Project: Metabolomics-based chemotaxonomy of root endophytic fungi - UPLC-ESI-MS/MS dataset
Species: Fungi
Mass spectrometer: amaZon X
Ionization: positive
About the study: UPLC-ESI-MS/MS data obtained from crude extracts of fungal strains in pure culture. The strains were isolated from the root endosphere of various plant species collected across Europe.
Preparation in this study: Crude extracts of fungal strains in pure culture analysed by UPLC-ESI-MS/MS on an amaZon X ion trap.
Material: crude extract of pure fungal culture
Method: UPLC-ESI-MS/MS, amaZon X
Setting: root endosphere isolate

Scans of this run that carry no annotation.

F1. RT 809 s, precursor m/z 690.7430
218.0377 5
232.1427 8
233.1369 2
350.1380 66
351.1324 18
352.2262 3
364.1775 45
365.2371 8
366.1627 2
368.1481 5
382.2141 2
463.2468 24
464.2660 5
477.2272 10
577.2661 100
578.2708 29
591.3074 2
688.2941 6

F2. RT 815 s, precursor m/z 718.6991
232.1349 11
246.1086 8
250.1310 6
364.1815 100
365.1908 22
378.1975 62
379.2190 12
382.2058 9
451.2030 4
469.2179 10
477.2580 12
478.2383 4
487.2372 13
491.2307 36
492.2434 6
591.2748 38
592.3071 8
605.3154 98
606.2992 22
699.3128 18
700.3156 13
701.4315 6

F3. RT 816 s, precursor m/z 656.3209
196.1185 6
210.0251 3
228.0482 3
324.1615 6
335.2581 3
352.1116 5
360.2440 2
381.2317 6
382.1638 3
392.1516 3
408.1968 39
409.1888 8
410.1864 100
411.1737 18
424.2248 9
482.3303 5
483.2838 3
538.1312 3
636.3186 3
638.3616 3
639.4941 5
640.3293 9

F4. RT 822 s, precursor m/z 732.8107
232.1523 9
246.1439 12
247.2766 3
264.1153 3
364.1777 54
365.2301 8
378.2245 100
379.1756 22
380.2909 2
396.1915 9
491.2708 30
492.3271 7
505.2995 13
506.2616 4
509.3092 2
523.3082 2
605.3183 91
606.2924 26
607.2918 3
619.3344 50
620.3156 16

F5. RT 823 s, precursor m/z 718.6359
232.1117 16
246.1519 5
250.0690 5
364.1754 100
365.2440 25
377.2636 6
378.1761 54
379.2352 12
382.1671 7
477.2769 16
478.2252 5
491.2799 24
492.2433 5
591.3083 45
592.3097 9
605.3239 79
606.3174 30
607.3182 6
684.3370 7
698.4108 6
699.3479 7
710.4059 16

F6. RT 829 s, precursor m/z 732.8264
232.1776 6
246.1318 16
247.1704 4
264.1122 4
364.1885 57
365.1639 14
378.2137 100
379.1852 19
380.1743 5
382.1714 4
396.2320 8
397.2320 3
491.2525 30
492.2486 9
505.3039 15
509.2690 3
605.2901 96
606.2758 21
607.3100 4
619.3233 52
620.3394 11
731.3029 7

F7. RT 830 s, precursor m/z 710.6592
210.1194 28
224.1403 100
225.1046 16
228.1071 21
242.1375 60
469.3333 12
487.1775 14
504.2548 12
583.3320 16
597.2984 16
607.3651 13
663.4148 83
664.4644 27
676.5233 13
682.3239 15
690.3608 14
692.3331 14
693.3887 13
704.4177 17
705.3630 18
706.4251 24
708.4666 14

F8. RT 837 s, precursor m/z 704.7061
210.1852 2
232.0898 13
233.1927 2
250.0576 4
364.2036 100
365.2112 23
366.2231 2
382.1977 6
477.2646 29
478.2149 6
495.2743 3
496.2275 2
577.3687 2
591.2882 98
592.2657 20
593.3225 5
684.3272 6
685.2866 4

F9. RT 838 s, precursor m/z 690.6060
218.0771 4
232.0963 12
250.1807 2
350.1689 71
351.1619 11
352.1512 3
364.1681 36
365.2068 10
368.1886 4
382.1818 2
463.2470 22
464.2672 5
477.2477 11
481.2662 4
577.2870 100
578.2561 20
579.3418 4
687.2802 5
688.3477 9

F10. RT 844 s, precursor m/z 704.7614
232.1356 14
250.0917 3
350.1813 2
364.1961 100
365.1911 23
366.1499 4
382.1963 9
383.1656 2
419.1831 2
477.2579 30
478.2951 4
591.2935 91
592.2924 22
593.3917 3
656.9579 2
684.2687 3
685.3212 2

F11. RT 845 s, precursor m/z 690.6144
218.1286 3
232.0860 8
233.0953 3
250.0930 2
350.1560 61
351.1781 13
364.2116 40
365.1777 8
368.1869 5
382.1310 3
463.2087 19
464.2372 5
477.2564 15
478.2944 3
481.1899 3
491.1364 4
577.2926 100
578.2719 22
579.2565 4
590.3047 3
671.4315 3
688.2830 10

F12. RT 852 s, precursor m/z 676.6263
218.1314 7
232.0708 6
336.1355 28
337.1337 6
350.1753 59
351.1521 12
354.2107 3
368.2148 6
424.1968 5
446.2502 4
449.2582 10
450.2296 5
454.1582 18
463.2322 16
464.2335 4
472.1629 12
563.2667 100
564.2574 19
565.2710 3
646.3434 15
647.3022 4
658.3592 14
